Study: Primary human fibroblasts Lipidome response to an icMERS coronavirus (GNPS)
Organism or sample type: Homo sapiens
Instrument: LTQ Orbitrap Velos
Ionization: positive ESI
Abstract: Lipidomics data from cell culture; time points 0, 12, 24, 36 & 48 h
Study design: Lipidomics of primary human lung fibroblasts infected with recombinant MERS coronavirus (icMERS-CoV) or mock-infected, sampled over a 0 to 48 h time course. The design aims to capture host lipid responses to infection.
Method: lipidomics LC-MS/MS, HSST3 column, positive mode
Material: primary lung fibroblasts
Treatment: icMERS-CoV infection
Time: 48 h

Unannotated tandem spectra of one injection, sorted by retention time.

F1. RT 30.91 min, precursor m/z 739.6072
BEGIN PEAKS
mz:381.2814 int:86
mz:399.4257 int:435
mz:455.2664 int:103
mz:457.3907 int:76
mz:473.2581 int:70
mz:525.4381 int:105
mz:551.5198 int:70
mz:607.3854 int:97
mz:608.5911 int:108
mz:619.5795 int:87
mz:641.5430 int:145
mz:645.6062 int:94
mz:665.6484 int:546
mz:679.6031 int:228
mz:680.6985 int:95
mz:681.5321 int:172
mz:695.6038 int:99
mz:696.3950 int:72
mz:703.5121 int:262
mz:704.5054 int:111
mz:721.6769 int:999
mz:722.5098 int:230
END PEAKS

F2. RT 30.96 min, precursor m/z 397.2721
BEGIN PEAKS
mz:97.1013 int:36
mz:109.1012 int:36
mz:123.1167 int:48
mz:323.2244 int:60
mz:341.2374 int:42
mz:354.3727 int:999
mz:355.3761 int:273
mz:368.3887 int:65
END PEAKS

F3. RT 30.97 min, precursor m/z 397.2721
BEGIN PEAKS
mz:95.1178 int:155
mz:109.1081 int:197
mz:111.1264 int:89
mz:123.1032 int:224
mz:151.1639 int:138
mz:208.2478 int:74
mz:209.2280 int:90
mz:235.2756 int:86
mz:253.2227 int:76
mz:267.2667 int:68
mz:285.3000 int:96
mz:299.2717 int:71
mz:309.3219 int:116
mz:323.2961 int:693
mz:324.3832 int:68
mz:337.3498 int:276
mz:339.1992 int:99
mz:341.3860 int:262
mz:351.4168 int:128
mz:365.4235 int:77
mz:379.3620 int:999
mz:380.4575 int:135
END PEAKS

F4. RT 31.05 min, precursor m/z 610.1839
BEGIN PEAKS
mz:149.0447 int:160
mz:167.0554 int:47
mz:221.0839 int:247
mz:239.0945 int:156
mz:266.9989 int:31
mz:281.0508 int:118
mz:285.0094 int:260
mz:299.0614 int:219
mz:344.9760 int:52
mz:355.0695 int:999
mz:400.9843 int:94
mz:415.0360 int:104
mz:418.9947 int:74
END PEAKS

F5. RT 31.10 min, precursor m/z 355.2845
BEGIN PEAKS
mz:113.0641 int:131
mz:130.9726 int:361
mz:201.1730 int:32
mz:229.1890 int:36
mz:233.1747 int:239
mz:239.2824 int:50
mz:243.1200 int:999
mz:267.0266 int:215
mz:281.2827 int:50
mz:285.3484 int:30
mz:295.2854 int:151
mz:299.2035 int:780
mz:309.3652 int:69
mz:310.3286 int:212
mz:319.3425 int:65
mz:323.3108 int:32
mz:336.3879 int:90
mz:337.3191 int:573
mz:338.3266 int:58
mz:355.2820 int:945
END PEAKS

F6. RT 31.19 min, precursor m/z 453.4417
BEGIN PEAKS
mz:187.0502 int:88
mz:205.1222 int:76
mz:233.1766 int:139
mz:322.3734 int:65
mz:323.2705 int:63
mz:327.2421 int:72
mz:340.4122 int:219
mz:341.3384 int:159
mz:355.2707 int:44
mz:365.3774 int:92
mz:393.2507 int:163
mz:395.3914 int:112
mz:397.2531 int:110
mz:406.4513 int:508
mz:407.3533 int:78
mz:409.4454 int:56
mz:417.4011 int:171
mz:421.4780 int:100
mz:425.4836 int:45
mz:435.3759 int:999
mz:436.4361 int:267
mz:438.5335 int:45
END PEAKS

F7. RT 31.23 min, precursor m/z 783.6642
BEGIN PEAKS
mz:124.9995 int:37
mz:146.9814 int:315
mz:178.9705 int:32
mz:184.0730 int:999
mz:185.0771 int:124
mz:577.5219 int:37
mz:578.5193 int:142
mz:600.5018 int:196
mz:724.4977 int:57
END PEAKS

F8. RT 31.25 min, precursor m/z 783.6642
BEGIN PEAKS
mz:184.0880 int:40
mz:371.1753 int:42
mz:499.2635 int:67
mz:592.4849 int:36
mz:598.6753 int:39
mz:600.6577 int:113
mz:651.5426 int:37
mz:686.5139 int:61
mz:707.7152 int:46
mz:717.5831 int:51
mz:723.6332 int:156
mz:724.7140 int:999
mz:725.7344 int:130
mz:735.6274 int:90
mz:739.7052 int:45
mz:747.5582 int:119
mz:748.7667 int:63
mz:751.5144 int:67
mz:765.1564 int:37
mz:765.7902 int:245
mz:766.5350 int:70
mz:775.1545 int:45
END PEAKS

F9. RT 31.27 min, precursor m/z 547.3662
BEGIN PEAKS
mz:397.3800 int:145
mz:399.3775 int:40
mz:400.3520 int:48
mz:403.3703 int:42
mz:429.3881 int:42
mz:435.3462 int:43
mz:459.2707 int:69
mz:472.4330 int:40
mz:473.3556 int:60
mz:485.4341 int:47
mz:487.4497 int:133
mz:488.4455 int:72
mz:489.4563 int:149
mz:491.4156 int:70
mz:503.4079 int:52
mz:511.5421 int:94
mz:512.4899 int:67
mz:515.5883 int:128
mz:528.5266 int:212
mz:529.5077 int:999
mz:530.5250 int:417
mz:538.8495 int:60
END PEAKS

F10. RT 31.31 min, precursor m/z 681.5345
BEGIN PEAKS
mz:323.2221 int:999
mz:324.1719 int:38
mz:341.2080 int:30
mz:397.2639 int:515
mz:415.3551 int:47
mz:651.6711 int:34
mz:663.5570 int:171
mz:664.5849 int:40
END PEAKS

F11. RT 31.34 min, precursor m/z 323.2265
BEGIN PEAKS
mz:109.1313 int:54
mz:123.1246 int:125
mz:137.1378 int:61
mz:149.1318 int:37
mz:163.2082 int:31
mz:169.1854 int:68
mz:179.2318 int:113
mz:197.1618 int:67
mz:211.1451 int:48
mz:219.9594 int:46
mz:223.2357 int:54
mz:235.2856 int:62
mz:239.2458 int:113
mz:263.2628 int:57
mz:264.8281 int:33
mz:277.3205 int:146
mz:279.3258 int:55
mz:281.2848 int:72
mz:295.3649 int:51
mz:304.3673 int:88
mz:305.3103 int:999
mz:306.2858 int:140
END PEAKS

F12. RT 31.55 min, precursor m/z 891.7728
BEGIN PEAKS
mz:606.6672 int:77
mz:607.5588 int:999
mz:608.4036 int:53
mz:685.7080 int:41
mz:704.7841 int:37
mz:706.6566 int:40
mz:761.4716 int:39
mz:801.9398 int:36
mz:803.7776 int:41
mz:804.6786 int:188
mz:805.6685 int:51
mz:816.6089 int:47
mz:817.6096 int:35
mz:826.1901 int:35
mz:831.7401 int:126
mz:832.6693 int:105
mz:833.7797 int:118
mz:845.1362 int:35
mz:859.7020 int:42
mz:860.7897 int:35
mz:873.7181 int:305
mz:874.6107 int:176
END PEAKS

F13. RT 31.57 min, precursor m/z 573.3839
BEGIN PEAKS
mz:309.3027 int:59
mz:383.3081 int:50
mz:441.2461 int:68
mz:443.3861 int:62
mz:461.4655 int:82
mz:485.4784 int:54
mz:497.0186 int:99
mz:499.4920 int:94
mz:513.5214 int:91
mz:514.4371 int:75
mz:515.5538 int:228
mz:517.4780 int:86
mz:527.5168 int:75
mz:528.5917 int:66
mz:529.5861 int:76
mz:536.5108 int:48
mz:537.5305 int:113
mz:538.5645 int:101
mz:554.5826 int:302
mz:555.5396 int:999
mz:556.5743 int:190
mz:564.2559 int:65
END PEAKS

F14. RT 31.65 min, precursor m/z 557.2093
BEGIN PEAKS
mz:183.1206 int:118
mz:340.0269 int:130
mz:497.4755 int:43
mz:499.3918 int:34
mz:538.4868 int:145
mz:539.6034 int:467
mz:540.2581 int:999
END PEAKS

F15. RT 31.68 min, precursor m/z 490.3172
BEGIN PEAKS
mz:223.9780 int:110
mz:321.1249 int:152
mz:322.1286 int:220
mz:377.1876 int:398
mz:378.1906 int:999
mz:433.2494 int:51
mz:434.2532 int:252
mz:490.3132 int:75
END PEAKS

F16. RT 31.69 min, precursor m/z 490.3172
BEGIN PEAKS
mz:378.2628 int:72
mz:433.3881 int:210
mz:434.3416 int:999
mz:472.5299 int:67
mz:473.4041 int:300
END PEAKS

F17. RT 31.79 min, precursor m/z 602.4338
BEGIN PEAKS
mz:270.2820 int:249
mz:489.4325 int:116
mz:503.4438 int:64
mz:508.3836 int:64
mz:515.4634 int:999
mz:516.5673 int:83
mz:526.5657 int:50
mz:529.5251 int:69
mz:539.5911 int:73
mz:541.5546 int:81
mz:542.4760 int:136
mz:544.4613 int:135
mz:545.8290 int:60
mz:546.5266 int:70
mz:557.5160 int:51
mz:558.4319 int:69
mz:566.4661 int:88
mz:567.4531 int:145
mz:583.6736 int:214
mz:584.6008 int:830
mz:585.5147 int:788
mz:593.8065 int:125
END PEAKS

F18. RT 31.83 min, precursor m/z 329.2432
BEGIN PEAKS
mz:161.1398 int:81
mz:183.1115 int:79
mz:197.0995 int:83
mz:211.1555 int:66
mz:219.1467 int:162
mz:241.1929 int:71
mz:251.0431 int:336
mz:253.1021 int:600
mz:255.1777 int:214
mz:259.2499 int:116
mz:268.3000 int:118
mz:269.1284 int:172
mz:271.2176 int:70
mz:273.2293 int:219
mz:283.0066 int:156
mz:293.3232 int:92
mz:298.3554 int:329
mz:299.3393 int:445
mz:301.2653 int:208
mz:310.2357 int:69
mz:311.2593 int:999
mz:312.3222 int:910
END PEAKS

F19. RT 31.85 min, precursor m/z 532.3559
BEGIN PEAKS
mz:248.0287 int:61
mz:267.1975 int:56
mz:358.4195 int:58
mz:365.3275 int:73
mz:414.3909 int:94
mz:420.2784 int:131
mz:444.4403 int:64
mz:445.3895 int:74
mz:447.1822 int:104
mz:457.3011 int:81
mz:472.4601 int:285
mz:473.5557 int:171
mz:475.4438 int:223
mz:476.3608 int:935
mz:486.5757 int:58
mz:487.5576 int:136
mz:496.6675 int:64
mz:497.4506 int:209
mz:500.4269 int:96
mz:513.5563 int:80
mz:514.4781 int:999
mz:515.3736 int:844
END PEAKS

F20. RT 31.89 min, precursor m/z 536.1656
BEGIN PEAKS
mz:149.0446 int:414
mz:167.0552 int:134
mz:221.0837 int:96
mz:223.0631 int:93
mz:239.0944 int:63
mz:281.0507 int:570
mz:299.0613 int:999
mz:341.0172 int:71
mz:344.9756 int:126
mz:359.0280 int:163
mz:415.0359 int:540
mz:503.1062 int:93
END PEAKS

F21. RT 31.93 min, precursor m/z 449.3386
BEGIN PEAKS
mz:123.1405 int:30
mz:321.2922 int:33
mz:361.3912 int:50
mz:365.4450 int:30
mz:377.3988 int:33
mz:389.3389 int:171
mz:391.4517 int:237
mz:393.3663 int:88
mz:403.4718 int:73
mz:413.5008 int:134
mz:417.4767 int:52
mz:431.4750 int:999
mz:432.4545 int:124
mz:433.2788 int:39
END PEAKS

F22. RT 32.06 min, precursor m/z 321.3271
BEGIN PEAKS
mz:109.1302 int:55
mz:111.0857 int:91
mz:123.1239 int:79
mz:139.1390 int:41
mz:149.1661 int:36
mz:151.1973 int:44
mz:163.1774 int:63
mz:177.1283 int:84
mz:195.2412 int:47
mz:197.2036 int:34
mz:207.2577 int:47
mz:208.9478 int:54
mz:211.0857 int:36
mz:237.2668 int:41
mz:239.2755 int:36
mz:261.2630 int:33
mz:265.2492 int:171
mz:275.2236 int:37
mz:279.2479 int:50
mz:285.2980 int:31
mz:303.2610 int:999
mz:304.0524 int:71
END PEAKS

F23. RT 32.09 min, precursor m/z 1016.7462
BEGIN PEAKS
mz:227.1684 int:999
mz:255.2582 int:79
mz:271.2039 int:71
mz:359.2674 int:108
mz:998.7297 int:49
mz:999.8793 int:233
mz:1016.7472 int:63
END PEAKS

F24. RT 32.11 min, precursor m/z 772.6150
BEGIN PEAKS
mz:97.1011 int:94
mz:111.1167 int:50
mz:117.0909 int:120
mz:131.0701 int:40
mz:133.0857 int:999
mz:177.1117 int:242
mz:184.0729 int:444
END PEAKS

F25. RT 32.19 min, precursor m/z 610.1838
BEGIN PEAKS
mz:149.0447 int:170
mz:167.0554 int:49
mz:221.0839 int:244
mz:239.0945 int:177
mz:266.9985 int:34
mz:281.0509 int:128
mz:285.0093 int:278
mz:299.0615 int:228
mz:344.9760 int:50
mz:355.0694 int:999
mz:400.9843 int:114
mz:415.0359 int:107
mz:418.9947 int:76
END PEAKS

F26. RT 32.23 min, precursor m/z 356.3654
BEGIN PEAKS
mz:90.1038 int:31
mz:268.1219 int:67
mz:269.0548 int:44
mz:281.3275 int:30
mz:284.3574 int:43
mz:295.3685 int:310
mz:296.3591 int:58
mz:298.3075 int:38
mz:310.3741 int:66
mz:320.2890 int:34
mz:321.2776 int:35
mz:338.3841 int:999
mz:339.3146 int:329
mz:340.1560 int:33
END PEAKS

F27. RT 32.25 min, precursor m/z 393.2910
BEGIN PEAKS
mz:113.0751 int:263
mz:114.0924 int:168
mz:136.0487 int:62
mz:148.9944 int:562
mz:149.9713 int:526
mz:150.9654 int:372
mz:167.0040 int:89
mz:168.1206 int:114
mz:168.9716 int:94
mz:261.1352 int:64
mz:262.1098 int:149
mz:263.1612 int:166
mz:279.1202 int:222
mz:280.1523 int:638
mz:281.1411 int:999
mz:333.3283 int:98
mz:335.3113 int:597
mz:337.2968 int:59
mz:357.2933 int:140
mz:361.3769 int:62
mz:375.3380 int:866
mz:376.2608 int:129
END PEAKS

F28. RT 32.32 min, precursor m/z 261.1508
BEGIN PEAKS
mz:123.1627 int:52
mz:135.0488 int:900
mz:136.1306 int:32
mz:149.1610 int:193
mz:153.1998 int:39
mz:161.1872 int:34
mz:171.9804 int:49
mz:176.1317 int:34
mz:177.1910 int:145
mz:179.2163 int:98
mz:201.1835 int:80
mz:202.1284 int:46
mz:203.2208 int:346
mz:215.2196 int:87
mz:217.2095 int:187
mz:225.2152 int:118
mz:233.0380 int:153
mz:243.1982 int:999
mz:244.2150 int:594
END PEAKS

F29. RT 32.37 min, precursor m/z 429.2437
BEGIN PEAKS
mz:209.0522 int:62
mz:303.2823 int:33
mz:318.9544 int:677
mz:331.2092 int:51
mz:341.0348 int:999
mz:342.1118 int:30
mz:355.2983 int:43
mz:359.1703 int:51
mz:369.2488 int:47
mz:371.3490 int:50
mz:373.3076 int:53
mz:383.3538 int:33
mz:410.4628 int:113
mz:411.3469 int:272
mz:412.2691 int:72
END PEAKS

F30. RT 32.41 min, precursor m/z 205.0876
BEGIN PEAKS
mz:121.0543 int:180
mz:123.1395 int:173
mz:135.0751 int:443
mz:143.0896 int:103
mz:145.1219 int:226
mz:146.1790 int:36
mz:147.0976 int:409
mz:149.1607 int:654
mz:159.0833 int:143
mz:163.1284 int:292
mz:164.0065 int:67
mz:177.1681 int:648
mz:187.1986 int:999
END PEAKS
